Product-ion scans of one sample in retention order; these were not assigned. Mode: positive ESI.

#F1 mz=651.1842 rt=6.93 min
peaks = [(120.0853, 5), (311.2537, 7), (337.1020, 100), (338.1048, 39), (339.1013, 6), (356.2874, 5), (365.1347, 20), (428.7374, 5), (531.9863, 6), (558.3281, 6), (586.8082, 5), (593.7640, 5), (616.4211, 5), (649.4287, 5)]

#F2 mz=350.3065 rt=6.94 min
peaks = [(107.0684, 2), (111.0777, 2), (113.1314, 4), (127.1473, 2), (133.0836, 10), (151.0945, 100), (152.1001, 10), (153.0971, 3), (183.0803, 2), (183.2083, 7), (239.1015, 2), (271.2709, 2), (333.2977, 16), (334.3031, 4)]

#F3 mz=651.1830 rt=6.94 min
peaks = [(79.0634, 3), (91.0513, 3), (105.0303, 3), (231.1963, 3), (238.1555, 3), (316.6908, 4), (336.1867, 3), (337.1033, 100), (338.1049, 16), (339.1090, 5), (365.1350, 17), (366.1289, 3), (476.2010, 3), (570.2579, 3)]

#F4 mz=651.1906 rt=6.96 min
peaks = [(94.0714, 3), (104.1081, 4), (129.0890, 3), (177.0924, 7), (260.9126, 3), (306.1514, 3), (337.1030, 100), (338.1041, 22), (364.1091, 3), (365.1363, 11), (366.1326, 5), (435.1003, 3), (562.2950, 3), (629.5510, 3)]

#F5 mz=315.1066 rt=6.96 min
peaks = [(105.0320, 28), (106.0319, 12), (149.0587, 100), (150.0603, 13), (161.1325, 7), (177.0404, 7), (177.0893, 15), (178.0869, 6), (183.1313, 7), (221.0676, 6), (228.2701, 6), (233.0803, 7), (283.1872, 6), (313.1623, 10)]

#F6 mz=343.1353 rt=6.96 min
peaks = [(105.0325, 24), (106.0360, 5), (145.1003, 6), (163.0734, 100), (164.0766, 11), (165.0756, 5), (185.0232, 6), (197.0959, 5), (268.2633, 6), (273.1175, 5), (285.0303, 5), (296.9062, 6), (306.0540, 6), (327.0757, 5)]

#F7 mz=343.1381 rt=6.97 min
peaks = [(96.9783, 4), (105.0316, 29), (106.0348, 3), (107.0374, 4), (145.1003, 3), (163.0733, 100), (164.0773, 13), (165.0808, 3), (187.0179, 3), (199.0125, 4), (251.0490, 4), (264.9585, 3), (315.1852, 3), (327.0766, 3)]

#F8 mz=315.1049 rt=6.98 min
peaks = [(105.0328, 29), (106.0360, 5), (123.0378, 5), (149.0582, 100), (150.0592, 8), (177.0891, 10), (215.1600, 5), (243.1796, 6), (253.8573, 6), (271.2544, 7), (281.1400, 6), (299.1888, 6), (313.1639, 19), (313.3665, 6)]

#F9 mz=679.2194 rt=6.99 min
peaks = [(221.1239, 2), (286.2065, 2), (326.2079, 2), (333.1787, 3), (337.1019, 52), (338.1065, 15), (365.1343, 100), (366.1356, 26), (367.1361, 5), (675.4686, 3), (676.4828, 4), (676.9893, 3), (677.4163, 2), (677.4650, 3)]

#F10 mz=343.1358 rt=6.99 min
peaks = [(95.0129, 4), (105.0309, 38), (123.8840, 4), (163.0733, 100), (164.0758, 13), (185.0250, 5), (255.0849, 5), (267.1184, 5), (285.1581, 5), (299.1649, 6), (305.2269, 5), (327.0735, 7), (333.2005, 6), (341.2254, 5)]

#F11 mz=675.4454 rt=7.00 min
peaks = [(102.0634, 4), (106.0340, 4), (129.0936, 4), (133.0831, 6), (163.0754, 4), (260.9835, 4), (283.2610, 5), (337.1026, 57), (338.1069, 4), (365.1335, 100), (366.1412, 10), (381.2570, 3), (667.9626, 3), (672.5106, 4)]

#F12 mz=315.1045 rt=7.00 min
peaks = [(105.0329, 38), (149.0579, 100), (150.0627, 25), (176.8977, 6), (177.0860, 11), (208.9444, 6), (217.1420, 8), (230.8820, 6), (247.0801, 8), (257.0861, 9), (257.2582, 8), (272.1459, 7), (295.0867, 8), (313.1626, 9)]

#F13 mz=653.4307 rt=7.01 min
peaks = [(133.0819, 2), (144.0749, 2), (177.1173, 2), (232.1284, 2), (312.1432, 2), (325.2017, 2), (337.1037, 100), (338.1053, 39), (339.1074, 5), (365.1304, 9), (603.3805, 2), (622.9344, 2), (628.9182, 2), (651.3223, 2)]

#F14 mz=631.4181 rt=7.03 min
peaks = [(102.0644, 9), (133.0853, 13), (221.1357, 9), (261.1064, 39), (262.1094, 13), (295.2165, 8), (337.1031, 32), (409.1234, 27), (425.3355, 9), (507.1993, 11), (568.9672, 8), (571.4169, 9), (622.9324, 17), (629.2321, 100)]

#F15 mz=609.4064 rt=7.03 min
peaks = [(133.0863, 100), (139.0319, 50), (146.0888, 58), (163.0762, 92), (221.1149, 54), (255.2119, 67), (267.1610, 54), (361.2847, 50), (365.1322, 90), (395.3674, 63), (421.2336, 81), (600.9244, 73), (601.4249, 86), (603.4005, 81)]

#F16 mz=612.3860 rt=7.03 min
peaks = [(133.0832, 21), (337.0983, 11), (395.3699, 13), (396.3740, 10), (412.3521, 10), (441.2766, 10), (600.9177, 26), (601.4229, 19), (603.3969, 12), (603.4389, 10), (609.4341, 100), (609.8214, 10), (609.9336, 71), (610.4321, 23)]

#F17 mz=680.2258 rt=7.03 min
peaks = [(104.9904, 2), (205.2052, 2), (227.0703, 3), (242.1577, 3), (320.2387, 2), (337.1030, 55), (338.1043, 8), (339.1013, 4), (365.1332, 100), (366.1357, 32), (367.1419, 3), (634.7350, 3), (677.3968, 3), (677.4485, 2)]

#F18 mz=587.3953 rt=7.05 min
peaks = [(133.0820, 49), (144.0724, 18), (177.1145, 30), (231.1418, 17), (333.1809, 22), (337.1095, 34), (378.2195, 16), (521.2100, 20), (578.9062, 57), (579.4047, 100), (579.9051, 46), (581.3832, 25), (581.8957, 21), (584.4626, 20)]

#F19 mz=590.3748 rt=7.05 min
peaks = [(221.1327, 10), (243.0887, 10), (337.1003, 28), (372.2846, 16), (397.1651, 10), (494.2921, 13), (578.9058, 37), (579.4108, 23), (581.3353, 10), (581.3873, 13), (586.9718, 13), (587.4227, 86), (587.9247, 100), (588.4252, 56)]

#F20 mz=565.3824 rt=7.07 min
peaks = [(102.0653, 12), (124.0784, 18), (133.0820, 27), (147.0974, 15), (285.2823, 13), (318.1999, 13), (337.0997, 16), (365.1359, 18), (556.8948, 73), (557.3959, 100), (557.9003, 42), (558.4034, 17), (559.3661, 30), (559.8715, 29)]

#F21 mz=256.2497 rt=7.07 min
peaks = [(139.0718, 100), (163.0712, 78), (172.1230, 91), (185.9917, 83), (254.0539, 87)]

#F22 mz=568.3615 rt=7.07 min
peaks = [(177.1095, 14), (208.1434, 10), (377.2122, 22), (539.4965, 15), (540.4852, 11), (556.8983, 50), (557.3928, 26), (557.8995, 21), (559.3699, 22), (559.8726, 21), (560.3703, 11), (565.4081, 86), (565.9130, 100), (566.4095, 58)]

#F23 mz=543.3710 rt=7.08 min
peaks = [(133.0836, 25), (177.1120, 11), (337.1040, 18), (377.2080, 13), (436.7673, 10), (509.9946, 11), (519.0075, 11), (519.5047, 10), (534.8815, 100), (535.3866, 60), (535.8873, 14), (537.3594, 38), (537.8625, 18), (538.8730, 11)]

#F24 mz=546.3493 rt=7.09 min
peaks = [(117.0889, 13), (133.0825, 14), (177.1079, 22), (289.1537, 13), (337.1028, 18), (534.8818, 65), (535.3823, 47), (535.8821, 37), (537.3630, 40), (537.8615, 26), (538.3655, 18), (543.3962, 100), (543.8953, 96), (544.3971, 50)]

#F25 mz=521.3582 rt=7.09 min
peaks = [(133.0847, 33), (134.0881, 10), (177.0876, 19), (177.1097, 15), (254.1426, 10), (431.9998, 10), (498.4869, 13), (501.0025, 11), (512.8701, 100), (513.3676, 65), (513.8709, 15), (514.3741, 13), (515.3511, 39), (515.8489, 20)]

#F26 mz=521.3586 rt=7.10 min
peaks = [(133.0840, 17), (177.1090, 9), (285.2767, 10), (329.3113, 7), (333.1812, 8), (414.7517, 7), (417.2365, 9), (490.8534, 7), (504.3568, 9), (512.8692, 100), (513.3710, 45), (513.8691, 15), (515.3471, 31), (515.8505, 13)]

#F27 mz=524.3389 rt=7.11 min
peaks = [(133.0840, 19), (177.1087, 10), (330.2420, 11), (512.8676, 56), (513.3705, 65), (513.8777, 14), (514.3685, 9), (515.3494, 38), (515.8469, 19), (521.2113, 41), (521.3806, 79), (521.8812, 100), (522.2128, 26), (522.3868, 28)]

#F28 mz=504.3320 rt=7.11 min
peaks = [(232.1269, 10), (243.1504, 6), (265.1625, 8), (333.1834, 9), (406.2481, 7), (482.2679, 7), (493.3313, 18), (493.8340, 24), (494.3297, 24), (501.3122, 8), (501.3615, 6), (501.8454, 100), (502.3479, 67), (504.3268, 26)]

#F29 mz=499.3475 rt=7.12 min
peaks = [(133.0834, 13), (177.0879, 20), (177.1105, 8), (243.1509, 9), (285.2748, 7), (349.7715, 6), (392.7466, 8), (421.2367, 6), (490.8563, 100), (491.3584, 56), (491.8586, 25), (492.3576, 8), (493.3332, 50), (493.8343, 19)]

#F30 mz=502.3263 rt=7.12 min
peaks = [(133.0841, 14), (289.1528, 18), (384.2269, 15), (392.7466, 16), (490.8575, 100), (491.3570, 71), (491.8564, 36), (492.3578, 23), (493.3355, 85), (493.8328, 61), (494.3332, 23), (499.3686, 85), (499.8722, 68), (500.3722, 23)]

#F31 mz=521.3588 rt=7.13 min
peaks = [(102.0653, 26), (117.0845, 23), (188.0989, 24), (232.1221, 24), (350.2820, 24), (394.2975, 23), (399.1770, 25), (414.7494, 30), (510.0024, 21), (512.8703, 100), (513.8724, 36), (515.3441, 34), (515.8657, 21), (519.3370, 21)]

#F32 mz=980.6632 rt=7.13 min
peaks = [(131.0868, 45), (133.0815, 100), (226.9953, 53), (263.0687, 53), (265.1657, 45), (288.0188, 40), (311.8093, 40), (365.1275, 74), (399.2676, 45), (452.2991, 43), (587.1354, 40), (624.1055, 47), (861.1306, 51), (970.3770, 51)]

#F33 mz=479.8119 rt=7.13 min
peaks = [(133.0832, 17), (141.1090, 11), (221.1328, 10), (370.7312, 11), (373.2134, 9), (460.3291, 10), (468.8451, 100), (469.3474, 52), (469.8478, 29), (471.3195, 72), (471.8205, 33), (472.3166, 11), (477.3561, 73), (477.8566, 50)]

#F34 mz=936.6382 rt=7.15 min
peaks = [(89.0608, 29), (133.0838, 26), (133.0999, 34), (202.0389, 26), (365.1287, 26), (377.7632, 29), (427.2112, 29), (451.0948, 27), (573.3239, 28), (615.7742, 27), (796.1340, 27), (831.0767, 29), (919.6544, 100), (920.6556, 32)]

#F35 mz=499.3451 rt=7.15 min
peaks = [(105.0330, 18), (177.0881, 100), (178.0936, 16), (201.1079, 29), (228.1343, 16), (255.1595, 11), (273.1634, 24), (328.1862, 17), (401.2139, 28), (428.7371, 13), (490.8559, 25), (493.3283, 22), (493.8332, 16), (496.4158, 17)]

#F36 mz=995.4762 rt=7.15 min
peaks = [(111.0418, 31), (177.0880, 100), (201.1112, 58), (273.1665, 82), (377.1944, 70), (401.2165, 35), (473.2709, 31), (577.2963, 44), (601.3203, 44), (673.3762, 21), (777.4062, 38), (778.4023, 22), (801.4241, 34), (977.5150, 20)]

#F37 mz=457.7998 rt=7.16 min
peaks = [(133.0829, 13), (177.1115, 8), (340.2077, 11), (351.1974, 22), (438.3146, 8), (438.8181, 8), (446.8307, 39), (447.3300, 44), (449.3068, 100), (449.8080, 30), (450.3102, 20), (450.8160, 9), (455.3419, 22), (455.8493, 11)]

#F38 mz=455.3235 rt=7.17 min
peaks = [(133.0832, 20), (141.1079, 8), (144.0748, 10), (177.1160, 10), (329.2929, 9), (351.1991, 19), (437.2263, 17), (438.3071, 11), (438.8102, 11), (446.8294, 100), (447.3296, 59), (447.8329, 15), (449.3057, 74), (449.8089, 42)]

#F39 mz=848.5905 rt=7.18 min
peaks = [(117.0892, 13), (133.0836, 34), (177.1085, 22), (221.1362, 25), (329.3008, 20), (480.2312, 14), (788.5514, 18), (791.9159, 13), (807.9941, 15), (831.6006, 100), (832.1837, 13), (832.6064, 57), (833.6003, 24), (846.5781, 15)]

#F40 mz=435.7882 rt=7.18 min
peaks = [(133.0815, 9), (243.1494, 9), (254.1405, 12), (318.1940, 10), (329.1824, 31), (329.2925, 11), (329.6860, 13), (424.8108, 29), (425.3206, 45), (425.8190, 12), (427.2942, 100), (427.7957, 37), (428.2996, 17), (433.3327, 10)]

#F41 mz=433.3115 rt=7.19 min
peaks = [(133.0856, 16), (144.0772, 13), (169.0795, 11), (232.1206, 18), (276.1544, 21), (296.1908, 12), (326.7022, 15), (327.2054, 19), (329.1832, 34), (416.7999, 20), (424.8166, 53), (425.3168, 35), (427.2933, 100), (427.7957, 37)]

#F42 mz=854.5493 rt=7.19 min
peaks = [(95.0885, 35), (105.0332, 33), (227.1212, 24), (267.0209, 24), (307.2622, 24), (385.7930, 29), (420.3682, 24), (488.2989, 25), (489.8686, 32), (523.2318, 26), (651.1996, 26), (733.4781, 25), (850.6401, 100), (851.6408, 76)]

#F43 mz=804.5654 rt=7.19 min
peaks = [(155.0979, 20), (175.0949, 38), (248.1625, 23), (285.2767, 21), (337.1046, 25), (353.2150, 27), (365.1305, 21), (397.2325, 27), (503.2955, 21), (766.0858, 21), (787.5768, 100), (788.5777, 43), (789.5815, 22), (801.5177, 30)]

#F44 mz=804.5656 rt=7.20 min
peaks = [(133.0832, 39), (177.1083, 16), (221.1353, 15), (265.1628, 16), (285.2798, 12), (309.1901, 13), (329.3008, 12), (337.0961, 10), (365.1287, 13), (505.4055, 11), (787.5754, 100), (788.5766, 36), (789.5817, 14), (802.6115, 11)]

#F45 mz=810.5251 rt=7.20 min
peaks = [(135.0854, 30), (155.1797, 35), (183.0991, 32), (200.1107, 34), (253.1769, 31), (365.1421, 38), (397.1652, 27), (397.2444, 27), (528.6166, 29), (602.2918, 35), (789.5945, 30), (806.6006, 95), (807.5346, 30), (807.6067, 100)]

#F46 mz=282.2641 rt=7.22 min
peaks = [(111.1132, 29), (121.0997, 25), (125.1317, 43), (137.1279, 39), (138.1343, 21), (141.1262, 22), (164.1515, 28), (165.1599, 32), (167.1797, 31), (170.1516, 24), (177.1622, 24), (247.2402, 68), (265.2503, 100), (266.2539, 26)]

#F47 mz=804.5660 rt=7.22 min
peaks = [(117.0889, 27), (177.1138, 37), (177.1649, 27), (251.8090, 36), (266.1802, 27), (283.1841, 27), (453.3402, 35), (471.3672, 27), (505.2839, 36), (591.3491, 52), (722.5084, 36), (787.5676, 100), (788.5920, 43), (789.5671, 30)]

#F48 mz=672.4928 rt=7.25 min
peaks = [(117.0880, 6), (133.0825, 13), (177.1100, 17), (221.1368, 10), (241.2527, 8), (265.1606, 8), (285.2752, 14), (329.3022, 5), (353.2139, 6), (459.2797, 8), (655.4959, 100), (656.5010, 28), (657.5021, 11), (658.5107, 5)]

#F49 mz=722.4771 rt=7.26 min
peaks = [(105.0332, 100), (205.8465, 53), (277.1045, 51), (337.1063, 76), (381.1036, 47), (449.0495, 62), (500.6111, 44), (504.0823, 49), (542.4281, 49), (663.8019, 49), (667.4386, 49), (677.4766, 53), (718.5516, 58), (720.0147, 56)]

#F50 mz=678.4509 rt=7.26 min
peaks = [(105.0312, 3), (177.1101, 3), (242.0773, 3), (337.1034, 48), (338.1072, 6), (339.1060, 5), (365.1326, 100), (366.1361, 31), (380.2522, 2), (658.5081, 3), (672.9407, 2), (674.5272, 4), (675.4360, 2), (675.5305, 6)]

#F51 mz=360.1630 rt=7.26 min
peaks = [(93.0043, 2), (105.0313, 35), (106.0379, 2), (119.0830, 2), (150.0612, 3), (158.9019, 3), (163.0736, 100), (164.0785, 15), (208.2409, 4), (221.1091, 3), (352.2273, 3)]

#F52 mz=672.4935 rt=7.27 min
peaks = [(133.0835, 19), (161.1146, 8), (163.0719, 7), (177.1094, 23), (221.1365, 20), (241.2492, 7), (265.1611, 7), (285.2779, 20), (327.1976, 7), (329.3011, 19), (459.2794, 13), (655.4966, 100), (656.4995, 49), (657.4969, 10)]

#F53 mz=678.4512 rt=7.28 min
peaks = [(163.0724, 3), (164.0735, 2), (178.1135, 2), (243.0992, 2), (335.8806, 2), (337.1030, 48), (338.1055, 11), (365.1343, 100), (366.1360, 21), (367.1393, 2), (550.3332, 2), (632.0682, 2), (658.1182, 2), (675.5264, 3)]

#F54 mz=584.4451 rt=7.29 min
peaks = [(133.0846, 11), (177.1091, 17), (221.1359, 9), (241.2491, 6), (265.1603, 5), (285.2766, 12), (309.1893, 6), (329.3022, 12), (371.2252, 13), (567.4432, 100), (568.4495, 33), (569.4465, 9), (581.3661, 13), (582.3651, 11)]

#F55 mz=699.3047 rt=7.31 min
peaks = [(105.0320, 26), (106.0338, 2), (111.0424, 3), (123.0416, 5), (177.0893, 100), (178.0926, 12), (179.0938, 1), (377.1937, 66), (378.1968, 17), (379.1980, 3), (505.2395, 3), (506.2462, 1), (577.2985, 11), (578.3015, 3)]

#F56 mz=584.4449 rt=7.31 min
peaks = [(117.0894, 7), (133.0843, 11), (177.1103, 16), (221.1365, 15), (265.1619, 5), (285.2758, 16), (329.3033, 13), (371.2265, 8), (374.3291, 4), (567.4446, 100), (568.4468, 40), (569.4453, 9), (581.3661, 13), (582.3644, 6)]

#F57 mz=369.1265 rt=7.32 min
peaks = [(105.0328, 100), (141.0269, 16), (169.0123, 23), (177.0885, 74), (178.0922, 25), (185.0097, 28), (213.0829, 19), (239.0578, 18), (257.0722, 38), (275.0781, 27), (281.0679, 19), (361.0988, 23), (366.1333, 42), (367.1421, 26)]

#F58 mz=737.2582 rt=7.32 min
peaks = [(105.0352, 65), (109.1022, 77), (136.0984, 81), (149.0934, 65), (160.9862, 87), (166.1273, 71), (177.0876, 71), (219.1681, 68), (228.0570, 65), (251.0491, 71), (265.1852, 81), (320.1533, 68), (503.3281, 81), (735.4853, 100)]

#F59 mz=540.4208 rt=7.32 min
peaks = [(133.0849, 14), (177.1108, 9), (221.1375, 5), (239.1468, 4), (241.2489, 5), (285.2761, 19), (327.1987, 18), (328.1994, 4), (329.3033, 12), (330.3061, 6), (373.3258, 3), (479.3927, 4), (523.4180, 100), (524.4216, 32)]

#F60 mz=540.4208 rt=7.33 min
peaks = [(133.0842, 14), (177.1107, 8), (221.1354, 10), (265.1631, 4), (285.2751, 13), (327.1991, 22), (328.2031, 5), (329.3012, 10), (330.3044, 4), (369.1457, 4), (479.3981, 3), (523.4171, 100), (524.4222, 45), (525.4272, 8)]

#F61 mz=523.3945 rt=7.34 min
peaks = [(113.1322, 10), (133.0836, 26), (139.1515, 11), (177.1122, 20), (191.0993, 10), (197.2194, 15), (204.9973, 9), (221.1623, 8), (277.0945, 9), (283.1790, 9), (327.2016, 25), (509.9916, 9), (521.2112, 100), (521.3915, 11)]

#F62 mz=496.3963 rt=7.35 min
peaks = [(133.0836, 14), (134.0861, 3), (177.1096, 14), (178.1115, 3), (221.1352, 6), (241.2535, 4), (265.1595, 3), (283.1722, 29), (284.1756, 5), (285.2773, 15), (329.3020, 7), (479.3925, 100), (480.3955, 29), (481.3958, 6)]

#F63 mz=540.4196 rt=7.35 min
peaks = [(132.8889, 6), (133.0839, 21), (177.1088, 7), (197.2276, 6), (246.9174, 6), (277.1738, 6), (285.2740, 18), (286.2759, 8), (309.1841, 6), (327.2014, 7), (328.2080, 8), (329.2973, 8), (523.4190, 100), (524.4208, 17)]

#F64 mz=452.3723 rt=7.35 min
peaks = [(125.1276, 5), (133.0837, 16), (177.1071, 12), (197.2231, 6), (221.1362, 8), (239.1466, 35), (240.1512, 4), (241.2477, 5), (285.2765, 7), (329.3034, 5), (347.3190, 4), (391.3352, 4), (435.3643, 100), (436.3695, 25)]

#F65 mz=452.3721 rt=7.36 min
peaks = [(133.0839, 31), (134.0903, 4), (151.0953, 3), (177.1107, 11), (197.2237, 6), (221.1368, 3), (239.1467, 37), (241.2491, 5), (285.2747, 6), (329.3007, 6), (391.3376, 3), (435.3661, 100), (436.3674, 28), (437.3710, 5)]

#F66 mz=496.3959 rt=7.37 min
peaks = [(105.0373, 7), (133.0843, 20), (134.0869, 11), (177.0868, 22), (177.1108, 8), (180.0796, 7), (197.2293, 7), (283.1731, 34), (284.1789, 9), (285.2780, 11), (329.3089, 7), (479.3914, 100), (480.3940, 38), (481.3988, 7)]

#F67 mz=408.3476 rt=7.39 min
peaks = [(128.1488, 4), (133.0848, 30), (134.0864, 6), (151.0980, 8), (177.1087, 6), (195.1216, 52), (196.1246, 6), (197.2276, 5), (251.0446, 13), (285.2788, 7), (329.3023, 8), (366.1378, 6), (391.3387, 100), (392.3434, 24)]

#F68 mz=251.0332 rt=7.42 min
peaks = [(105.0331, 66), (107.9650, 59), (152.0607, 91), (161.0442, 100), (169.0627, 75), (191.1707, 59), (233.0324, 72), (234.0313, 59)]

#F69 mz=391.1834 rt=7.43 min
peaks = [(95.0478, 4), (133.0838, 4), (151.9619, 4), (152.0599, 13), (153.0692, 4), (161.0543, 4), (167.0304, 5), (168.0521, 4), (175.0356, 4), (199.1499, 4), (215.0251, 4), (233.0393, 9), (251.0444, 100), (252.0470, 16)]

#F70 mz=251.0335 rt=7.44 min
peaks = [(121.0260, 49), (152.0634, 100), (153.0692, 49), (154.0744, 49), (168.0564, 44), (169.9751, 56), (209.0676, 56), (214.9180, 49), (233.0287, 49), (233.0894, 47), (249.1529, 53), (249.2033, 44)]

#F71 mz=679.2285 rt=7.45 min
peaks = [(142.0511, 2), (207.0261, 2), (211.1283, 2), (229.0638, 2), (252.1843, 2), (336.2047, 2), (337.1036, 52), (338.1054, 16), (339.1134, 5), (365.1323, 100), (366.1372, 29), (367.1411, 4), (442.7769, 2), (677.4295, 2)]

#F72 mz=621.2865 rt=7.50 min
peaks = [(105.0308, 42), (111.0441, 50), (123.0489, 52), (177.0890, 100), (178.0896, 54), (239.0368, 44), (290.0503, 50), (309.2693, 46), (365.1321, 48), (379.1998, 50), (413.1881, 42), (583.4335, 48), (617.7839, 87), (618.2877, 63)]

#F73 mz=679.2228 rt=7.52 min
peaks = [(141.0883, 2), (163.0740, 2), (251.0427, 2), (311.2689, 2), (335.2175, 3), (337.1021, 49), (338.1069, 18), (339.1098, 3), (365.1328, 100), (366.1371, 23), (367.1404, 7), (420.2376, 2), (596.9119, 2), (617.0033, 2)]

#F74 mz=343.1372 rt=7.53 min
peaks = [(105.0329, 33), (106.0344, 9), (162.9040, 4), (163.0724, 100), (164.0756, 10), (165.0789, 5), (199.1219, 5), (229.0789, 5), (283.2642, 4), (327.0826, 6), (327.1941, 3), (341.2947, 5)]

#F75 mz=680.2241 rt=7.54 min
peaks = [(99.0786, 2), (133.0632, 2), (278.1312, 2), (336.9999, 2), (337.1025, 53), (338.1068, 6), (339.1054, 2), (355.1997, 2), (365.1342, 100), (366.1379, 22), (367.1396, 3), (409.2973, 2), (622.9289, 2), (631.9528, 2)]

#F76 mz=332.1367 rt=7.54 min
peaks = [(105.0329, 28), (106.0340, 13), (124.1208, 6), (149.0581, 100), (150.0610, 27), (161.1300, 6), (307.2029, 5)]

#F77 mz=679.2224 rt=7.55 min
peaks = [(133.0854, 2), (167.1076, 1), (250.9703, 1), (337.1020, 58), (338.1046, 9), (339.1135, 1), (365.1332, 100), (365.9857, 1), (366.1381, 19), (367.1400, 5), (379.9614, 1), (521.2008, 2), (599.1193, 1), (677.4314, 2)]

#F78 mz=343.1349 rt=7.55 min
peaks = [(105.0327, 36), (106.0346, 14), (107.0806, 7), (163.0731, 100), (164.0775, 15), (166.0811, 7), (179.0087, 6), (189.1310, 6), (198.9508, 6), (221.1480, 8), (255.2563, 6), (341.2323, 6), (341.2730, 4), (341.3076, 4)]

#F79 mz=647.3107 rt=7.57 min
peaks = [(133.0930, 5), (175.1330, 5), (177.1092, 5), (179.0646, 6), (221.0765, 6), (261.1025, 7), (335.2285, 7), (337.1023, 100), (338.1057, 19), (507.2921, 5), (527.3998, 6), (528.3870, 9), (613.3789, 5), (619.6136, 5)]

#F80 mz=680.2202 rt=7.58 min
peaks = [(273.0715, 1), (302.8105, 2), (321.2320, 1), (337.1031, 39), (338.1033, 6), (338.1579, 2), (339.1132, 4), (365.1336, 100), (366.1360, 20), (367.1429, 6), (368.1371, 2), (377.2186, 2), (408.1718, 1), (660.5323, 2)]

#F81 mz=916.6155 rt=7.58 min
peaks = [(190.9536, 22), (248.9084, 17), (250.9105, 25), (309.2806, 29), (310.2781, 22), (319.9347, 22), (321.9292, 24), (339.9380, 19), (433.9390, 22), (451.9545, 24), (453.9506, 21), (565.9610, 57), (677.9760, 100), (789.9908, 59)]

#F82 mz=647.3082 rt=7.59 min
peaks = [(123.0444, 4), (133.0865, 4), (177.1145, 4), (208.8897, 4), (251.0490, 4), (309.6960, 4), (315.1170, 4), (337.1028, 100), (338.1035, 11), (365.1281, 6), (440.3609, 4), (527.3853, 5), (640.4074, 4), (645.4805, 6)]

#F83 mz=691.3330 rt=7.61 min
peaks = [(119.0860, 47), (140.0747, 46), (217.0715, 44), (240.0922, 39), (329.2996, 37), (337.1097, 54), (365.1306, 66), (377.2726, 37), (381.1093, 53), (381.1636, 42), (413.2931, 53), (527.3873, 37), (571.4138, 100), (675.3907, 42)]

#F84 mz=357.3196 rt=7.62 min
peaks = [(105.0318, 36), (111.0776, 8), (123.1141, 8), (149.1288, 7), (153.1216, 9), (163.0731, 100), (171.1411, 7), (209.1828, 7), (213.1786, 7), (234.2291, 7), (255.2276, 7), (303.2259, 7), (321.3142, 18), (355.2791, 10)]

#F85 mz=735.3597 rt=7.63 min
peaks = [(137.1278, 20), (142.9363, 28), (147.1142, 21), (192.1120, 20), (239.0906, 25), (265.1528, 32), (571.4196, 30), (615.4412, 100), (616.4509, 68), (633.4550, 30), (634.4539, 45), (635.4589, 34), (636.4548, 27), (655.4834, 21)]

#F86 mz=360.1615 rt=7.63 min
peaks = [(105.0316, 30), (106.0340, 3), (129.0529, 2), (142.8650, 2), (163.0733, 100), (164.0764, 19), (165.0796, 2), (177.1701, 2), (198.1188, 2), (295.0490, 2), (303.2293, 2), (321.1048, 2), (321.8059, 2), (343.1483, 2)]

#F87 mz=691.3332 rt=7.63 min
peaks = [(146.0911, 77), (185.1304, 56), (234.1743, 54), (239.0890, 56), (242.9751, 54), (265.0912, 65), (337.1086, 100), (349.1629, 70), (375.2865, 63), (571.4172, 63), (572.4127, 60), (592.4321, 54), (611.3126, 58), (677.5125, 54)]

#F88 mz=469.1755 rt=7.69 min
peaks = [(105.0988, 60), (177.2018, 100), (182.9298, 24), (183.2123, 25), (251.2239, 23), (257.2309, 22), (269.3333, 23), (275.2489, 34), (307.3243, 24), (317.3269, 24), (345.3203, 29), (377.4383, 51), (427.4716, 32), (466.6611, 24)]

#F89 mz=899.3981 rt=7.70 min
peaks = [(105.0647, 18), (111.0766, 16), (177.1449, 100), (178.1496, 20), (183.1559, 9), (201.1742, 9), (365.2540, 12), (377.3128, 69), (378.3179, 12), (577.4771, 38), (578.4857, 16), (705.5793, 12), (777.6479, 16), (778.6476, 13)]

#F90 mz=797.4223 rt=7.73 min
peaks = [(119.0852, 8), (147.1143, 7), (177.0908, 8), (177.1180, 11), (211.1430, 7), (254.8437, 8), (280.9203, 8), (337.1017, 100), (338.1023, 25), (365.1409, 8), (483.3385, 11), (520.0444, 8), (712.9317, 8), (795.4674, 7)]

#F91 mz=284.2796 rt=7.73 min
peaks = [(95.0847, 68), (128.0634, 71), (153.1235, 68), (165.1244, 86), (183.0454, 86), (186.1789, 79), (205.1967, 100), (209.0594, 71), (233.9023, 46), (263.1399, 71)]

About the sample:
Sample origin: Homo sapiens
Instrument: maXis
Study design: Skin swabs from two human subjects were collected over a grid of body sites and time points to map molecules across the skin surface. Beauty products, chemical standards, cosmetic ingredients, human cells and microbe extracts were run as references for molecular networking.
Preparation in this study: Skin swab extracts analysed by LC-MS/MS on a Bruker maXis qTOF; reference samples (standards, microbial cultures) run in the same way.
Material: skin swab
Dataset: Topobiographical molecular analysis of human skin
